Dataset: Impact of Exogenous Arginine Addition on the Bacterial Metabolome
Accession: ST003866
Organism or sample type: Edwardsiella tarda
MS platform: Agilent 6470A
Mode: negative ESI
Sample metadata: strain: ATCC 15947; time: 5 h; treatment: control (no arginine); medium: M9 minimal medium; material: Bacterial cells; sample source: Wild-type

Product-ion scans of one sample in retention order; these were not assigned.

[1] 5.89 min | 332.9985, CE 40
332.9948;1.00
312.9854;0.20
292.9799;0.19
272.9746;0.22
249.0125;0.25
244.9809;0.18
229.0066;0.52
216.9887;0.24
209.0025;0.62
188.9960;0.56
181.0060;0.18
178.9900;0.21
161.0008;0.28
140.9944;0.26

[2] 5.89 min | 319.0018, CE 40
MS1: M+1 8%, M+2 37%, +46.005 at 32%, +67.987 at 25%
298.9993;0.18
278.9833;0.18
255.0088;0.14
234.9996;0.40
232.9821;0.16
214.9930;1.00
202.9925;0.15
194.9870;0.78
186.9980;0.20
182.9865;0.14
166.9916;0.55
128.9949;0.30
116.9946;0.29
92.9944;0.14

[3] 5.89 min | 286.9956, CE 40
266.9839;0.57
247.0019;0.40
243.0320;0.66
226.9926;0.49
222.9995;0.33
218.9867;0.29
206.9869;0.37
202.9932;0.61
182.9867;1.00
178.9919;0.43
163.0166;0.31
154.9914;0.51
116.9945;0.76
108.9893;0.43

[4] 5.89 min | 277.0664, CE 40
257.0076;0.02
256.9849;0.07
236.9989;0.05
228.9882;0.04
216.9896;0.09
212.9951;0.10
209.0790;1.00
192.9888;0.84
188.9963;0.03
183.0044;0.03
181.0836;0.07
162.9979;0.06
141.0910;0.10
140.9947;0.03

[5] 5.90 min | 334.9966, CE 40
334.9918;1.00
314.9842;0.43
294.9845;0.45
266.9850;0.45
231.0093;0.58
230.9871;0.39
228.9883;0.37
211.0001;0.63
209.0796;0.36
190.9923;0.86
186.9987;0.46
182.9870;0.59
166.9920;0.54
116.9945;0.57

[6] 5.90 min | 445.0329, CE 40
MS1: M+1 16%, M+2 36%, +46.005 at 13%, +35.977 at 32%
309.0605;0.11
284.9745;0.10
276.9930;0.08
260.9980;0.13
256.9851;0.08
241.0728;1.00
240.9887;0.11
233.0040;0.12
217.0087;0.12
212.9957;0.08
202.9920;0.08
198.0666;0.19
197.0017;0.16
178.9923;0.08

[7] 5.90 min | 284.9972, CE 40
268.9428;0.73
264.9881;0.85
244.9822;1.00
224.9974;0.28
220.9836;0.18
216.9890;0.99
181.0076;0.29
180.9903;0.22
178.9918;0.68
161.0012;0.25
154.9916;0.27
140.9948;0.18
128.9949;0.21
92.9944;0.19

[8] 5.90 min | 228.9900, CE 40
228.9896;1.00
209.0027;0.34
208.9834;0.19
188.9964;0.34
182.9883;0.13
181.0076;0.14
180.9888;0.20
168.9897;0.10
161.0009;0.23
142.9913;0.45
140.9947;0.18
112.9843;0.20
92.9945;0.67
68.9944;0.11

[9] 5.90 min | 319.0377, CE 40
298.9980;0.19
278.9884;0.14
255.0078;0.17
234.9994;0.47
232.9823;0.14
214.9930;1.00
202.9926;0.13
194.9867;0.72
186.9982;0.22
182.9868;0.13
175.0162;0.14
166.9916;0.63
128.9948;0.29
116.9944;0.25

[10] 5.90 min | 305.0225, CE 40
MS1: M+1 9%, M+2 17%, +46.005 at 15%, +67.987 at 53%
305.0228;0.35
264.9915;0.54
244.9802;0.42
240.9888;0.28
221.0206;0.35
220.9834;0.88
216.9890;0.59
201.0141;0.54
192.9887;0.33
181.0073;0.82
178.9917;0.42
161.0009;0.60
154.9915;1.00
140.9946;0.41

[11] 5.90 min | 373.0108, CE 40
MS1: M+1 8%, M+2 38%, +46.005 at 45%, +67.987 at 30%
373.0116;0.93
353.0052;0.22
312.9918;0.17
292.9847;0.17
289.0091;0.18
269.0044;0.46
264.9904;0.16
248.9962;0.79
228.9887;1.00
216.9893;0.14
200.9955;0.18
198.9993;0.14
178.9915;0.24
173.0004;0.12

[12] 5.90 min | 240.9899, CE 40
240.9895;0.06
220.9840;0.09
200.9967;0.03
199.0700;0.02
198.0666;1.00
173.0812;0.03
170.0715;0.03
154.9913;0.09

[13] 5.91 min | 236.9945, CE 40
236.9959;0.64
216.9889;1.00
208.9836;0.09
197.0028;0.15
188.9963;0.07
176.9962;0.11
170.9866;0.15
166.9912;0.06
152.9956;0.06
142.9912;0.19
133.0256;0.06
128.9946;0.06
104.9945;0.05
92.9945;0.09

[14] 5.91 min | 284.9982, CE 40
268.9428;0.62
264.9880;0.78
244.9819;0.92
224.9970;0.22
220.9842;0.25
216.9889;1.00
204.9912;0.18
197.0024;0.18
181.0079;0.32
178.9917;0.66
161.0014;0.21
154.9912;0.24
140.9946;0.21
128.9947;0.25

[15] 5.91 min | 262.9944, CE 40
262.9905;1.00
243.0094;0.18
242.9839;0.75
222.9999;0.38
222.9811;0.63
214.9926;0.30
202.9926;0.44
195.0632;0.67
194.9870;0.79
178.9915;0.25
166.9918;0.36
156.9896;0.19
128.9945;0.35
116.9944;0.14

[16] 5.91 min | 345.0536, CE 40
324.9870;0.10
304.9801;0.08
284.9789;0.07
277.0661;0.34
276.9913;0.07
256.9812;0.09
228.9894;0.07
221.0033;0.09
219.1427;0.10
209.0789;1.00
200.9961;0.10
192.9891;0.07
181.0838;0.06
141.0908;0.07

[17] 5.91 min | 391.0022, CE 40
391.0004;1.00
370.9888;0.19
358.9956;0.41
350.9898;0.22
342.9629;0.18
330.9850;0.22
266.9879;0.29
262.9958;0.22
241.0732;0.28
222.9994;0.18
218.9864;0.24
198.9990;0.24
190.9924;0.19
178.9922;0.29

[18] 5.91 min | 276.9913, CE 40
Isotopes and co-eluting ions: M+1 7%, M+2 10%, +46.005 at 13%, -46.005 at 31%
276.9911;0.14
257.0120;0.04
256.9844;0.08
236.9981;0.06
228.9890;0.05
216.9898;0.10
212.9950;0.10
209.0791;1.00
192.9888;0.79
188.9966;0.05
181.0836;0.07
162.9979;0.04
141.0910;0.11
140.9947;0.03

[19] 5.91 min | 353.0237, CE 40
284.9732;1.00
264.9875;0.51
248.9965;0.79
228.9876;0.96
220.7533;0.65
209.0027;0.76
204.9889;0.60
188.9963;0.72
154.9921;0.55
146.9374;0.79
140.9950;0.57
135.0051;0.53
128.9955;0.56
102.9476;0.94

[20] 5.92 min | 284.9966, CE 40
268.9431;0.49
264.9884;0.94
244.9824;1.00
224.9973;0.25
216.9889;1.00
181.0076;0.30
178.9919;0.68
176.9959;0.19
161.0008;0.21
154.9916;0.27
140.9947;0.20
128.9949;0.25
116.9946;0.17
92.9946;0.18

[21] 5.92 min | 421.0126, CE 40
421.0121;0.25
352.8545;0.14
296.9979;0.09
276.9909;0.11
256.9841;0.11
253.2171;1.00
248.9972;0.11
228.9892;0.10
218.8327;0.14
178.9921;0.09
152.9951;0.24
146.9381;0.12
102.9477;0.13
78.9579;0.22

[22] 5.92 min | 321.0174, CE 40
300.9918;0.48
280.9860;0.54
252.9884;0.58
240.9890;0.41
236.9943;0.58
216.9893;1.00
208.0957;0.37
197.0024;0.58
176.9963;0.61
166.9925;0.40
128.9951;0.56
116.9272;0.73
102.9988;0.38
92.9945;0.67

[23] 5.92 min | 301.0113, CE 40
280.9865;0.65
260.9788;0.46
255.0549;1.00
240.9884;0.44
232.9824;0.49
227.0596;0.31
217.0094;0.29
216.9890;0.46
197.0025;0.94
194.9869;0.39
176.9959;0.55
166.9917;0.41
128.9947;0.39
116.9945;0.30

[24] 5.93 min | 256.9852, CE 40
256.9836;0.40
236.9989;0.44
228.9886;0.14
216.9893;1.00
209.0035;0.13
192.9889;0.57
190.9926;0.14
188.9963;0.18
170.9866;0.33
142.9915;0.23
140.9949;0.17
121.0281;0.16
116.9274;0.24
92.9944;0.24

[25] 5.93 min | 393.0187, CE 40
372.9990;0.55
269.0065;0.49
248.9968;1.00
240.9884;0.48
228.9900;0.61
218.9868;0.46
218.9485;0.92
218.9226;0.54
205.0084;0.58
200.9963;0.78
189.0159;0.59
180.9900;0.50
121.0281;0.82
116.9271;0.49

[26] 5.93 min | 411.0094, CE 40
411.0092;0.53
286.9958;0.23
274.8855;0.16
266.9856;0.30
238.9931;0.21
223.0000;0.20
221.1519;0.27
218.9875;0.23
214.1442;1.00
196.1341;0.75
196.0375;0.19
190.9932;0.20
116.9274;0.29
78.9580;0.34

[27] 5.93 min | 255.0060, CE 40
235.0028;0.47
234.9806;0.22
227.0567;0.23
214.9930;1.00
209.0988;0.37
206.9871;0.22
194.9873;0.71
190.9932;0.27
178.9919;0.23
170.9868;0.52
166.9922;0.51
142.9915;0.26
128.9947;0.28
92.9945;0.32

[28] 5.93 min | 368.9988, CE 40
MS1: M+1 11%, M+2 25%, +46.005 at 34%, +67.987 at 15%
301.0590;0.17
284.9975;0.38
264.9899;0.97
255.0552;0.33
252.9895;0.17
244.9836;1.00
225.0169;0.22
216.9887;0.93
205.0083;0.28
194.9866;0.19
185.0014;0.23
178.9917;0.67
154.9919;0.17
128.9951;0.17

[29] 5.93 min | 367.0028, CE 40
367.0026;1.00
346.9896;0.42
262.9942;0.40
242.9877;0.43
223.0021;0.46
216.9884;0.50
214.9924;0.43
202.9924;0.44
199.1331;0.64
198.9984;0.64
194.9868;0.59
178.9917;0.77
166.9912;0.45
128.9951;0.46

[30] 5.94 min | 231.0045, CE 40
231.0060;0.56
210.9986;0.69
210.9807;0.40
202.9923;0.08
190.9920;1.00
182.9867;0.50
171.0051;0.10
170.9865;0.15
154.9912;0.11
142.9918;0.08
140.9945;0.30
130.9913;0.22
116.9945;0.47
92.9945;0.09

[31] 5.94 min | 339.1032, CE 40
298.9926;0.29
278.9845;0.32
239.0893;0.78
234.9997;0.40
214.9928;0.66
194.9869;0.37
193.0835;0.29
186.9986;0.36
171.1016;1.00
166.9919;0.52
128.9947;0.34
116.9946;0.37
112.9844;0.93
92.9943;0.36

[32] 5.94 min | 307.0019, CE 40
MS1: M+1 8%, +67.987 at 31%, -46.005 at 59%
307.0012;1.00
286.9916;0.46
266.9855;0.71
239.0907;0.57
238.9932;0.31
218.9865;0.39
202.9927;0.28
190.9921;0.32
171.1017;0.85
154.9916;0.36
152.9958;0.32
128.9957;0.36
112.9843;0.45
102.9555;0.32

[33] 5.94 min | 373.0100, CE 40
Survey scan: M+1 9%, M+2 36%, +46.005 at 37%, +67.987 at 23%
373.0114;0.43
353.0018;0.13
332.9911;0.07
312.9909;0.14
292.9856;0.11
289.0099;0.18
269.0028;0.42
264.9879;0.13
248.9953;0.68
228.9888;1.00
221.7700;0.08
200.9961;0.08
198.9989;0.08
178.9918;0.15

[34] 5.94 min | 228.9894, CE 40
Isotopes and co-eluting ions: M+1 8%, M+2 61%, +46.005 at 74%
228.9895;1.00
209.0028;0.24
208.9834;0.17
188.9962;0.27
181.0075;0.11
180.9888;0.18
178.9912;0.06
168.9896;0.07
161.0009;0.16
142.9913;0.40
140.9945;0.15
112.9843;0.08
92.9945;0.61
68.9944;0.06

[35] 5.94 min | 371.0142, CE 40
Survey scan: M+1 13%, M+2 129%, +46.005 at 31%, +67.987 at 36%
371.0110;1.00
350.9922;0.38
287.0123;0.30
266.9807;0.45
246.9986;0.58
226.9928;0.68
216.9893;0.32
206.9871;0.51
198.9984;0.39
178.9918;0.77
152.9955;0.35
140.9947;0.34
128.9958;0.50
92.9943;0.38

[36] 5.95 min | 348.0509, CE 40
348.0545;0.56
303.0538;0.38
272.0351;1.00
259.0643;0.33
240.9901;0.29
229.0520;0.71
224.9970;0.28
219.1690;0.39
216.9893;0.42
204.9905;0.30
171.1018;0.63
112.9845;0.34
103.9190;0.59
84.9895;0.33

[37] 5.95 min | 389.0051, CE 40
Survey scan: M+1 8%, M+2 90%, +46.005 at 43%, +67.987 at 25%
368.9951;0.49
328.9881;0.49
264.9914;0.69
252.9900;0.51
244.9798;0.78
236.9942;0.37
220.2464;0.65
216.9895;1.00
178.9922;0.69
173.0019;0.52
152.9961;0.49
128.9957;0.54
116.9948;0.40
92.9947;0.55

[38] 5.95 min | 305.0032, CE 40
264.9870;0.58
245.0055;0.20
244.9803;0.46
240.9884;0.25
221.0207;0.21
220.9832;0.81
216.9888;0.56
201.0140;0.36
192.9886;0.27
181.0072;0.57
178.9917;0.43
161.0007;0.43
154.9915;1.00
140.9943;0.26

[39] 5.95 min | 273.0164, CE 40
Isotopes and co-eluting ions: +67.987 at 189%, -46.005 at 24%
252.9868;0.68
233.0043;0.30
232.9839;1.00
212.9969;0.30
204.9892;0.46
189.0139;0.33
185.0015;0.20
169.0072;0.53
166.9914;0.42
149.0009;0.22
142.9915;0.19
128.9948;0.20
116.9946;0.29
92.9944;0.24

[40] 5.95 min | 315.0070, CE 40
315.0071;1.00
294.9813;0.51
274.9925;0.53
266.9844;0.52
254.9849;0.51
234.9803;0.42
228.9880;0.34
226.9921;0.32
211.0004;0.31
206.9865;0.43
191.0114;0.39
190.9916;0.32
178.9919;0.45
171.0054;0.38

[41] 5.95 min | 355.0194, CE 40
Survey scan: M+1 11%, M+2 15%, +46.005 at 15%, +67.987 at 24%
355.0162;0.28
334.9962;0.13
295.0008;0.11
274.9940;0.14
271.0179;0.19
270.9813;0.13
254.9883;0.11
251.0118;0.49
231.0052;0.87
218.9870;0.10
210.9982;0.98
204.9889;0.19
190.9918;1.00
140.9946;0.19

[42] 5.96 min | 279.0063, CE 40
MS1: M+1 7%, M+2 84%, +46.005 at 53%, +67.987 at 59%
279.0085;0.87
259.0012;0.81
238.9930;1.00
220.9481;0.16
218.9865;0.69
211.0005;0.29
192.9891;0.18
190.9918;0.71
144.9904;0.15
140.9946;0.17
116.9943;0.18
96.9588;0.15
94.9937;0.61
92.9942;0.15

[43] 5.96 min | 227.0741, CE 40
227.0739;0.52
218.8820;0.09
212.0506;1.00
207.0058;0.16
206.9864;0.28
195.0474;0.19
186.9988;0.25
178.9918;0.34
166.9917;0.14
158.9772;0.09
142.9916;0.09
140.9945;0.18
130.9825;0.08
116.9943;0.09

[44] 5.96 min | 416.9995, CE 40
417.0046;0.74
396.9981;0.41
356.9878;0.28
293.9833;0.28
292.9836;0.26
266.9863;0.27
252.9879;0.28
248.9964;0.60
244.9817;0.32
228.9884;0.86
219.1780;1.00
216.9889;0.65
182.9867;0.26
178.9916;0.53

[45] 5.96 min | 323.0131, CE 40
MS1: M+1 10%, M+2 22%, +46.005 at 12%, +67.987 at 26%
323.0126;0.40
303.0137;0.21
283.0092;0.19
282.9798;0.19
262.9935;0.33
242.9857;0.19
239.0117;0.35
219.0047;0.72
218.1495;0.20
216.9887;0.23
214.9918;0.16
198.9981;0.93
192.9888;0.16
178.9916;1.00

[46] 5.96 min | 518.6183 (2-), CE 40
903.1924;0.04
709.1886;0.04
518.6185;0.18
346.0552;0.04
328.0456;0.02
248.0970;0.23
211.0003;0.09
192.9896;0.03
180.0340;0.07
179.0262;0.05
134.0460;1.00
107.0347;0.05
96.9683;0.06
78.9578;0.25

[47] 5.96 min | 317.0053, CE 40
296.9968;0.14
276.9872;0.14
256.9815;0.18
232.9824;0.07
229.0519;0.07
228.9885;0.15
213.0165;0.07
193.0078;0.07
190.9922;0.06
180.9720;0.08
173.0010;0.09
164.9958;0.07
116.9946;0.09
112.9844;1.00

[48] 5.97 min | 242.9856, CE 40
242.9850;1.00
222.9984;0.10
222.9803;0.10
202.9914;0.15
194.9871;0.10
182.9859;0.08
175.0960;0.04
174.9551;0.36
166.9918;0.07
146.9600;0.27
128.9949;0.08
118.9652;0.08
116.9944;0.10
92.9944;0.10

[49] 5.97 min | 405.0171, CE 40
405.0150;0.81
385.0010;0.25
301.0078;0.23
281.0043;0.47
268.9828;0.16
260.9956;0.61
254.9862;0.28
252.9899;0.18
240.9888;1.00
233.0031;0.16
221.1660;0.30
204.9890;0.17
185.0014;0.16
68.9945;0.18

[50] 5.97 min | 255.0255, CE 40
235.0015;0.54
215.0131;0.17
214.9926;1.00
209.0985;0.32
206.9871;0.29
194.9870;0.73
190.9928;0.27
188.0705;0.20
178.9915;0.20
170.9867;0.38
166.9920;0.47
140.9948;0.18
128.9947;0.22
92.9945;0.32

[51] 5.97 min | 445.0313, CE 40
283.0005;0.55
280.9804;0.54
276.9909;0.67
260.9978;0.82
256.9850;0.64
252.9897;0.92
240.9901;1.00
237.0161;0.81
233.0029;0.59
228.9887;0.63
217.0080;0.94
212.9971;0.82
197.0016;0.84
185.0011;0.56

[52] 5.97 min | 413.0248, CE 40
393.0088;0.50
288.9910;0.54
268.9842;0.63
248.9962;0.73
240.9877;1.00
228.9901;0.66
222.1909;0.49
221.0015;0.53
218.9869;0.45
216.9893;0.43
205.0079;0.93
200.9966;0.77
185.0010;0.39
178.9923;0.43

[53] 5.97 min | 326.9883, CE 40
306.9844;0.22
286.9914;0.14
266.9858;0.23
262.9903;0.12
246.9822;0.10
242.9855;1.00
240.9889;0.10
238.9916;0.16
218.9856;0.20
190.9923;0.17
190.9275;0.19
146.9374;0.20
102.9474;0.23
92.9943;0.18

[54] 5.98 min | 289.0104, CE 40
289.0144;0.47
269.0111;0.39
268.9831;0.30
248.9973;0.83
240.9881;0.43
228.9889;1.00
204.9891;0.46
200.9961;0.26
164.9959;0.22
154.9916;0.20
135.0050;0.20
116.9946;0.29
103.9189;0.23
87.9240;0.22

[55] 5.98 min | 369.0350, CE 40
348.9857;0.19
328.9820;0.22
305.0032;0.18
284.9969;0.42
264.9898;0.85
244.9833;1.00
225.0151;0.29
219.9769;0.26
216.9887;0.96
205.0076;0.42
198.9978;0.16
194.9865;0.18
185.0018;0.24
178.9916;0.56

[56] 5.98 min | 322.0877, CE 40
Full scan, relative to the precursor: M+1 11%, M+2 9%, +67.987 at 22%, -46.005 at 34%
303.0135;0.20
283.0031;0.19
282.9796;0.22
262.9949;0.34
254.1006;0.22
242.9855;0.26
239.0125;0.33
219.0047;0.90
216.9890;0.31
208.0948;0.59
198.9981;1.00
192.9890;0.22
178.9916;0.92
112.9845;0.30

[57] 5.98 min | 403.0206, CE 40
382.9987;0.45
362.9952;0.50
278.9844;0.40
267.2326;0.44
259.0002;0.68
254.9868;0.40
238.9923;0.69
219.8787;1.00
218.9854;0.32
210.9990;0.57
190.9927;0.78
130.9428;0.38
116.9945;0.41
115.9194;0.39

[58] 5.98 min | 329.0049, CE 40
308.9950;0.57
288.9883;0.76
268.9818;1.00
248.9965;0.38
240.9884;0.97
228.9904;0.27
224.9971;0.28
202.9918;0.30
200.9956;0.26
192.9278;0.38
146.9225;0.48
116.9943;0.27
99.9245;0.27
90.9324;0.64

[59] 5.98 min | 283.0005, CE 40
283.0015;1.00
262.9911;0.57
242.9846;0.99
223.0000;0.26
222.9781;0.42
216.9888;0.41
214.9927;0.46
202.9923;0.33
198.9983;0.18
194.9870;0.59
179.0116;0.17
178.9919;0.27
166.9919;0.32
128.9943;0.31

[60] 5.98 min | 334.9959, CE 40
334.9922;1.00
314.9830;0.47
294.9826;0.47
274.9927;0.34
266.9852;0.47
231.0077;0.59
228.9883;0.39
210.9984;0.79
202.9930;0.34
190.9917;0.81
186.9984;0.47
182.9863;0.48
116.9946;0.51
115.9193;0.36
